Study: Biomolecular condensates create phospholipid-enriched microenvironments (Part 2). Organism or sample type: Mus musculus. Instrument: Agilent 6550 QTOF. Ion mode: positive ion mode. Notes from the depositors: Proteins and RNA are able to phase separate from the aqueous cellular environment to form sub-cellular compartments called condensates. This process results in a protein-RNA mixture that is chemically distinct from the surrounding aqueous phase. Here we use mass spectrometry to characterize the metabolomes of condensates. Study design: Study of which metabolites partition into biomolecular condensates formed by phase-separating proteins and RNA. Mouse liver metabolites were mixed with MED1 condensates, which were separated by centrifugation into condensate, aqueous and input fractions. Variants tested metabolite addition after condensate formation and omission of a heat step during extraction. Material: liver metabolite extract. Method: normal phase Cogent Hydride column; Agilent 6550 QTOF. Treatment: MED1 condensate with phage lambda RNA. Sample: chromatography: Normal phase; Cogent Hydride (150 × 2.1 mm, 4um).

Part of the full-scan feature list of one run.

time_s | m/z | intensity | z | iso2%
103 | 764.5 | 1.6e5 | 1 | -
103 | 775.5 | 1.4e5 | 1 | -
103 | 576.4 | 1.4e5 | - | -
103 | 627.5 | 1.2e5 | 1 | -
103 | 749.5 | 1.1e5 | 1 | -
103 | 539.3 | 1.1e5 | 1 | -
103 | 738.5 | 1.0e5 | 1 | -
103 | 563.5 | 8.9e4 | - | -
103 | 514.3 | 8.0e4 | 1 | -
103 | 531.3 | 7.7e4 | 1 | -
103 | 556.4 | 7.0e4 | - | -
103 | 385.3 | 6.7e4 | - | -
103 | 747.5 | 6.7e4 | - | -
103 | 599.5 | 4.4e4 | - | -
103 | 337.3 | 4.3e4 | - | -
103 | 656.5 | 4.2e4 | - | -
104 | 264.1 | 7.8e4 | - | -
105 | 292.1 | 2.9e5 | - | -
105 | 808.4 | 1.1e5 | 1 | -
105 | 620.4 | 9.2e4 | - | -
105 | 728.6 | 8.5e4 | 1 | -
106 | 307.1 | 8.5e6 | 1 | 2
106 | 614.5 | 2.9e5 | 1 | 8
106 | 329.1 | 1.2e5 | - | -
106 | 345.1 | 5.8e4 | - | -
107 | 59.1 | 7.6e4 | - | -
107 | 700.6 | 6.0e4 | 1 | -
108 | 600.5 | 6.7e4 | 1 | -
108 | 678.5 | 4.9e4 | - | -
109 | 772.6 | 1.7e5 | 1 | -
109 | 664.5 | 1.0e5 | 1 | -
110 | 658.5 | 2.7e5 | 1 | 8
112 | 744.6 | 5.7e4 | - | -
117 | 816.6 | 7.2e4 | 1 | -
117 | 241.2 | 6.5e4 | - | -
117 | 419.1 | 4.1e4 | - | -
117 | 213.1 | 4.0e4 | - | -
118 | 241.2 | 5.5e4 | - | -
119 | 89.1 | 1.8e5 | - | -
120 | 415.2 | 7.9e4 | 1 | -
120 | 255.2 | 6.9e4 | - | -
120 | 285.2 | 6.0e4 | - | -
120 | 297.3 | 5.4e4 | - | -
120 | 327.3 | 5.2e4 | - | -
120 | 283.3 | 5.0e4 | - | -
120 | 299.2 | 4.4e4 | - | -
121 | 269.2 | 6.5e4 | 1 | -
121 | 299.3 | 5.8e4 | - | -
121 | 297.2 | 5.7e4 | - | -
121 | 353.2 | 5.4e4 | - | -
121 | 271.2 | 4.7e4 | - | -
121 | 341.3 | 4.4e4 | - | -
122 | 702.5 | 9.0e4 | 1 | -
123 | 313.3 | 6.3e4 | - | -
123 | 255.2 | 6.0e4 | - | -
123 | 227.2 | 5.7e4 | - | -
123 | 227.2 | 5.3e4 | - | -
123 | 257.2 | 4.7e4 | - | -
124 | 285.2 | 4.8e4 | - | -
124 | 311.3 | 4.0e4 | - | -
126 | 269.2 | 7.9e4 | - | -
126 | 241.2 | 7.2e4 | - | -
126 | 213.2 | 4.8e4 | - | -
126 | 313.2 | 4.5e4 | - | -
127 | 609.1 | 4.6e4 | - | -
128 | 283.2 | 5.2e4 | - | -
128 | 271.2 | 4.7e4 | - | -
129 | 213.2 | 4.2e4 | - | -
131 | 201.1 | 1.3e5 | 1 | -
132 | 114.1 | 6.3e4 | - | -
134 | 146.1 | 8.3e4 | - | -
137 | 614.5 | 4.9e4 | 1 | -
138 | 244.2 | 8.4e4 | 1 | -
138 | 860.7 | 4.7e4 | 1 | -
144 | 746.6 | 5.9e4 | 1 | -
144 | 230.2 | 5.5e4 | - | -
145 | 250.1 | 9.9e5 | 1 | -
145 | 212.2 | 5.6e4 | - | -
151 | 658.5 | 5.4e4 | 1 | -
156 | 537.3 | 8.4e4 | 1 | -
158 | 373.0 | 1.1e5 | - | -
159 | 123.1 | 9.2e6 | 1 | -
159 | 904.7 | 4.2e4 | 1 | -
163 | 298.1 | 2.8e5 | - | -
164 | 227.2 | 5.8e4 | - | -
164 | 702.5 | 4.1e4 | - | -
165 | 213.2 | 4.8e4 | - | -
168 | 299.3 | 5.4e4 | - | -
169 | 241.2 | 6.8e4 | - | -
175 | 176.1 | 1.5e5 | 1 | -
175 | 158.1 | 1.0e5 | - | -
175 | 255.2 | 6.4e4 | - | -
177 | 213.2 | 4.4e4 | - | -
181 | 638.1 | 5.2e4 | 1 | -
184 | 255.2 | 5.7e4 | - | -
185 | 61.0 | 2.4e5 | - | -
186 | 195.1 | 1.6e5 | - | -
188 | 901.2 | 5.4e4 | 1 | -
189 | 930.2 | 7.8e4 | 1 | -
190 | 332.1 | 4.1e4 | - | -
198 | 121.1 | 1.4e5 | - | -
199 | 139.1 | 2.5e5 | 1 | -
208 | 89.1 | 1.7e5 | - | -
214 | 153.0 | 4.3e4 | - | -
224 | 137.0 | 1.4e6 | 1 | -
224 | 239.2 | 1.4e5 | - | -
225 | 256.2 | 4.2e4 | - | -
226 | 269.1 | 3.1e5 | 1 | -
226 | 537.2 | 1.3e5 | 1 | -
239 | 268.1 | 3.0e5 | - | -
244 | 346.0 | 1.1e5 | - | -
244 | 153.1 | 7.7e4 | - | -
244 | 296.1 | 7.4e4 | - | -
245 | 160.1 | 3.4e5 | - | -
246 | 293.1 | 2.3e7 | 1 | 3
246 | 132.1 | 1.3e5 | - | -
246 | 251.0 | 7.0e4 | - | -
248 | 317.1 | 6.9e4 | - | -
252 | 170.1 | 4.5e4 | - | -
258 | 235.1 | 1.7e5 | - | -
268 | 283.2 | 4.2e4 | - | -
269 | 300.2 | 7.2e4 | - | -
279 | 284.1 | 4.4e4 | - | -
283 | 638.1 | 4.1e4 | - | -
285 | 189.1 | 1.7e5 | - | -
285 | 227.2 | 7.8e4 | - | -
292 | 930.2 | 6.0e4 | 1 | -
294 | 331.1 | 3.4e5 | - | -
300 | 332.1 | 4.2e4 | - | -
301 | 152.1 | 4.5e4 | - | -
315 | 867.2 | 2.7e5 | 1 | 17
315 | 1154.3 | 8.3e4 | 1 | 26
316 | 288.1 | 1.0e6 | 1 | 5
316 | 575.1 | 2.6e5 | 1 | 12
316 | 270.1 | 8.9e4 | - | -
316 | 862.2 | 5.3e4 | - | -
318 | 344.2 | 9.8e4 | - | -
322 | 136.1 | 4.4e5 | 1 | -
326 | 764.5 | 4.4e4 | - | -
341 | 744.6 | 5.4e4 | - | -
346 | 716.5 | 5.6e4 | 1 | -
346 | 59.1 | 5.1e4 | - | -
348 | 718.5 | 6.2e4 | 1 | -
354 | 690.5 | 6.1e4 | 1 | -
358 | 388.3 | 1.0e5 | - | -
372 | 129.1 | 5.8e4 | - | -
374 | 159.1 | 1.3e5 | - | -
380 | 764.5 | 8.4e4 | 1 | -
384 | 173.1 | 5.2e4 | - | -
391 | 744.6 | 1.3e5 | 1 | -
391 | 432.3 | 7.7e4 | - | -
393 | 716.5 | 1.2e5 | 1 | -
394 | 718.5 | 1.3e5 | 1 | -
396 | 690.5 | 1.3e5 | 1 | -
400 | 126.0 | 1.1e6 | 1 | 5
400 | 251.0 | 8.0e4 | - | -
401 | 668.1 | 2.8e5 | 1 | 17
401 | 1085.2 | 9.5e4 | 1 | 29
401 | 1210.3 | 6.4e4 | - | -
402 | 960.2 | 1.1e5 | 1 | -
404 | 835.2 | 1.5e5 | 1 | -
412 | 143.1 | 1.8e5 | - | -
420 | 476.3 | 6.2e4 | - | -
425 | 284.1 | 7.3e4 | - | -
445 | 520.3 | 4.7e4 | - | -
447 | 580.2 | 4.6e4 | - | -
452 | 921.2 | 2.2e5 | 1 | -
452 | 317.1 | 9.0e4 | - | -
452 | 901.2 | 7.8e4 | - | -
452 | 609.1 | 6.1e4 | - | -
471 | 526.3 | 5.6e4 | - | -
473 | 502.3 | 4.3e4 | - | -
474 | 247.1 | 1.2e5 | - | -
474 | 233.1 | 7.7e4 | - | -
476 | 189.1 | 3.5e5 | - | -
479 | 188.1 | 4.3e4 | - | -
483 | 454.3 | 4.5e4 | - | -
484 | 900.2 | 9.8e4 | 1 | -
485 | 351.2 | 4.9e4 | - | -
491 | 859.2 | 4.5e4 | - | -
493 | 166.1 | 3.8e5 | 1 | -
493 | 120.1 | 1.1e5 | - | -
500 | 187.1 | 2.3e5 | - | -
500 | 182.1 | 2.1e5 | - | -
504 | 574.1 | 2.1e5 | 1 | -
504 | 59.1 | 5.6e4 | - | -
508 | 371.1 | 1.7e5 | 1 | -
509 | 102.1 | 5.1e4 | - | -
510 | 176.1 | 3.3e5 | - | -
510 | 190.1 | 2.0e5 | - | -
510 | 130.1 | 6.0e4 | - | -
511 | 194.1 | 4.8e5 | 1 | -
511 | 284.1 | 7.7e4 | - | -
512 | 294.2 | 2.0e5 | - | -
512 | 350.1 | 7.0e4 | - | -
513 | 666.1 | 6.4e4 | - | -
513 | 276.1 | 4.0e4 | - | -
514 | 321.1 | 8.1e4 | - | -
515 | 150.1 | 2.5e5 | - | -
516 | 131.1 | 9.7e4 | - | -
516 | 133.0 | 4.7e4 | - | -
517 | 132.1 | 1.5e6 | 1 | -
517 | 86.1 | 3.0e5 | - | -
523 | 331.1 | 4.9e5 | 1 | 9
523 | 235.1 | 2.6e5 | 1 | -
523 | 854.6 | 4.8e4 | 1 | -
524 | 315.1 | 5.7e5 | 1 | -
528 | 274.1 | 1.1e5 | - | -
529 | 132.1 | 1.3e6 | - | -
529 | 86.1 | 3.7e5 | 1 | -
530 | 832.6 | 4.4e5 | 1 | -
530 | 834.6 | 3.8e5 | 1 | 16
530 | 178.1 | 1.5e5 | - | -
530 | 910.6 | 6.9e4 | 1 | -
530 | 912.6 | 6.4e4 | 1 | 20
531 | 830.6 | 1.5e5 | 1 | -
531 | 162.1 | 1.2e5 | - | -
531 | 252.1 | 7.4e4 | - | -
533 | 888.6 | 9.9e4 | 1 | 20
534 | 810.6 | 6.5e5 | 1 | -
535 | 806.6 | 2.6e6 | 1 | -
535 | 884.5 | 3.3e5 | 1 | -
535 | 804.6 | 1.9e5 | 1 | -
538 | 782.6 | 2.4e6 | 1 | -
539 | 780.6 | 6.7e5 | 1 | -
539 | 860.5 | 3.5e5 | 1 | -
539 | 812.6 | 1.1e5 | 1 | 15
540 | 858.5 | 9.6e4 | 1 | -
540 | 343.3 | 5.9e4 | - | -
540 | 778.5 | 5.5e4 | 1 | -
541 | 309.1 | 5.9e5 | 1 | 3
543 | 862.6 | 1.8e5 | 1 | -
544 | 784.6 | 1.1e6 | 1 | -
544 | 786.6 | 9.9e5 | 1 | 14
544 | 864.6 | 1.6e5 | 1 | 19
546 | 560.1 | 1.3e5 | 1 | -
546 | 234.1 | 7.9e4 | - | -
546 | 380.1 | 4.2e4 | - | -
547 | 264.1 | 5.9e5 | 1 | 2
547 | 756.6 | 4.6e5 | 1 | -
547 | 834.5 | 6.5e4 | - | -
548 | 190.1 | 1.1e5 | - | -
549 | 758.6 | 4.2e6 | 1 | 29
549 | 836.5 | 6.1e5 | 1 | -
549 | 130.1 | 4.9e4 | - | -
550 | 280.1 | 1.9e5 | 1 | 28
550 | 262.1 | 8.5e4 | - | -
550 | 148.1 | 7.8e4 | - | -
552 | 732.6 | 2.3e5 | 1 | -
552 | 730.5 | 1.1e5 | 1 | -
552 | 810.5 | 4.8e4 | - | -
554 | 734.6 | 2.3e5 | 1 | 10
554 | 180.1 | 1.9e5 | 1 | -
554 | 812.5 | 4.6e4 | 1 | -
555 | 134.0 | 2.6e5 | - | -
555 | 88.0 | 7.7e4 | - | -
555 | 332.1 | 4.2e4 | - | -
555 | 205.1 | 5.1e4 | - | -
557 | 72.1 | 3.2e5 | 1 | -
557 | 348.1 | 1.6e5 | 1 | -
557 | 131.1 | 7.7e4 | - | -
557 | 231.1 | 7.6e4 | - | -
558 | 118.1 | 1.9e6 | 1 | -
558 | 368.1 | 6.2e4 | - | -
560 | 355.0 | 1.2e5 | 1 | -
560 | 357.0 | 7.2e4 | 1 | -
560 | 359.0 | 4.5e4 | - | -
561 | 251.1 | 1.5e5 | - | -
561 | 378.1 | 5.2e4 | - | -
564 | 220.1 | 4.4e5 | 1 | -
564 | 321.1 | 1.2e5 | 1 | -
565 | 470.1 | 1.1e6 | 1 | 7
565 | 114.1 | 3.4e5 | - | -
565 | 310.1 | 2.2e5 | 1 | -
565 | 292.1 | 5.5e4 | - | -
566 | 641.1 | 4.1e4 | - | -
567 | 349.0 | 5.7e5 | 1 | -
567 | 351.0 | 2.4e5 | 1 | 14
568 | 261.1 | 7.0e4 | - | -
568 | 697.0 | 6.1e4 | 1 | -
568 | 699.0 | 4.9e4 | 1 | -
569 | 306.1 | 4.2e4 | - | -
571 | 371.1 | 1.8e5 | 1 | -
571 | 89.1 | 5.8e4 | - | -
572 | 224.1 | 4.4e4 | - | -
573 | 147.1 | 4.0e4 | - | -
575 | 366.1 | 6.1e4 | - | -
575 | 159.1 | 4.7e4 | - | -
577 | 120.1 | 7.7e5 | 1 | -
577 | 102.1 | 1.1e5 | - | -
577 | 74.1 | 5.6e4 | - | -
578 | 213.1 | 5.1e4 | - | -
582 | 307.1 | 2.3e7 | - | -
582 | 385.1 | 2.5e5 | 1 | -
582 | 174.1 | 1.6e5 | - | -
584 | 261.1 | 9.1e4 | - | -
584 | 203.1 | 8.8e4 | - | -
584 | 201.1 | 4.1e4 | - | -
585 | 308.1 | 4.5e6 | - | -
585 | 291.1 | 2.2e5 | 1 | -
585 | 365.2 | 5.4e4 | - | -
587 | 329.1 | 1.3e6 | 1 | 2
587 | 345.1 | 6.9e5 | 1 | 8
587 | 615.2 | 1.9e5 | 1 | -
588 | 308.1 | 7.1e6 | 1 | 4
592 | 263.1 | 1.3e5 | - | -
594 | 290.3 | 1.6e5 | 1 | -
596 | 148.1 | 1.6e6 | 1 | -
596 | 315.1 | 3.1e5 | 1 | -
596 | 331.1 | 2.6e5 | 1 | -
596 | 130.1 | 2.3e5 | 1 | -
596 | 205.1 | 2.0e5 | - | -
596 | 84.0 | 8.8e4 | - | -
597 | 295.1 | 1.7e5 | - | -
597 | 371.1 | 6.3e4 | - | -
597 | 102.1 | 5.7e4 | - | -
598 | 306.1 | 4.4e4 | - | -
599 | 249.1 | 3.9e5 | 1 | -
599 | 118.1 | 6.0e4 | - | -
599 | 176.1 | 6.0e4 | - | -
601 | 330.1 | 2.7e5 | - | -
602 | 314.1 | 4.5e5 | - | -
603 | 370.1 | 1.2e5 | - | -
604 | 292.1 | 2.1e7 | - | -
604 | 159.1 | 1.0e5 | - | -
604 | 246.1 | 9.7e4 | - | -
606 | 349.1 | 5.6e5 | 1 | 5
606 | 188.1 | 2.4e5 | - | -
606 | 186.1 | 8.5e4 | - | -
607 | 350.1 | 8.3e4 | 1 | -
608 | 703.6 | 2.3e5 | 1 | 11
608 | 234.1 | 1.5e5 | - | -
609 | 217.1 | 4.5e5 | 1 | -
609 | 636.1 | 1.1e5 | - | -
610 | 90.1 | 4.7e5 | - | -
610 | 44.0 | 1.6e5 | - | -
610 | 345.0 | 8.3e4 | - | -
610 | 345.1 | 4.5e4 | - | -
611 | 346.0 | 2.4e5 | 1 | -
611 | 637.1 | 1.4e5 | - | -
611 | 118.1 | 5.2e4 | - | -
612 | 252.1 | 4.0e4 | - | -
613 | 638.1 | 1.8e5 | 1 | -
616 | 371.1 | 1.3e5 | - | -
616 | 187.1 | 8.9e4 | - | -
617 | 143.1 | 8.7e4 | - | -
618 | 127.1 | 2.9e5 | - | -
619 | 568.3 | 2.9e5 | 1 | 13
621 | 247.1 | 1.3e5 | - | -
623 | 315.1 | 2.5e5 | 1 | -
624 | 607.2 | 6.2e5 | 1 | 21
624 | 899.2 | 7.5e4 | - | -
628 | 147.1 | 4.7e5 | 1 | -
628 | 130.1 | 2.1e5 | - | -
632 | 664.1 | 4.5e5 | 1 | -
632 | 189.1 | 2.2e5 | - | -
632 | 332.6 | 8.2e4 | - | -
632 | 233.1 | 6.3e4 | - | -
633 | 520.3 | 8.9e5 | 1 | -
633 | 454.4 | 8.6e4 | - | -
634 | 568.3 | 1.5e6 | 1 | 9
634 | 360.4 | 1.1e5 | 1 | -
634 | 598.3 | 1.0e5 | 1 | -
635 | 646.3 | 1.5e5 | 1 | -
635 | 574.3 | 1.4e5 | 1 | -
635 | 448.3 | 1.1e5 | 1 | -
635 | 118.1 | 4.3e4 | - | -
635 | 162.1 | 4.2e4 | - | -
636 | 452.4 | 6.8e4 | - | -
636 | 217.1 | 4.6e4 | - | -
637 | 450.4 | 4.7e4 | - | -
638 | 622.3 | 1.9e5 | - | -
639 | 544.3 | 1.7e6 | 1 | 17
639 | 426.4 | 6.1e5 | 1 | 24
639 | 602.3 | 3.3e5 | 1 | 11
639 | 235.1 | 1.4e5 | - | -
640 | 524.4 | 3.5e6 | 1 | 5
640 | 180.1 | 6.6e4 | - | -
641 | 332.3 | 5.4e5 | 1 | -
641 | 600.3 | 7.6e4 | - | -
641 | 198.1 | 4.4e4 | - | -
642 | 542.3 | 1.9e5 | 1 | -
643 | 522.4 | 1.5e6 | 1 | -
643 | 230.1 | 2.6e5 | 1 | -
643 | 424.3 | 2.2e5 | 1 | -
644 | 234.1 | 1.9e5 | - | -
644 | 510.4 | 8.7e4 | - | -
645 | 400.3 | 2.0e5 | 1 | -
647 | 520.3 | 1.5e6 | 1 | -
647 | 398.3 | 7.5e4 | - | -
648 | 304.3 | 4.5e5 | 1 | -
650 | 496.3 | 3.1e6 | 1 | 4
653 | 116.1 | 6.9e4 | - | -
654 | 494.3 | 5.3e4 | - | -
654 | 916.2 | 4.2e4 | - | -
655 | 624.1 | 4.3e4 | - | -
657 | 274.3 | 7.6e4 | - | -
662 | 293.1 | 2.4e7 | 1 | 4
662 | 160.1 | 4.5e5 | - | -
666 | 915.2 | 2.1e5 | 1 | -
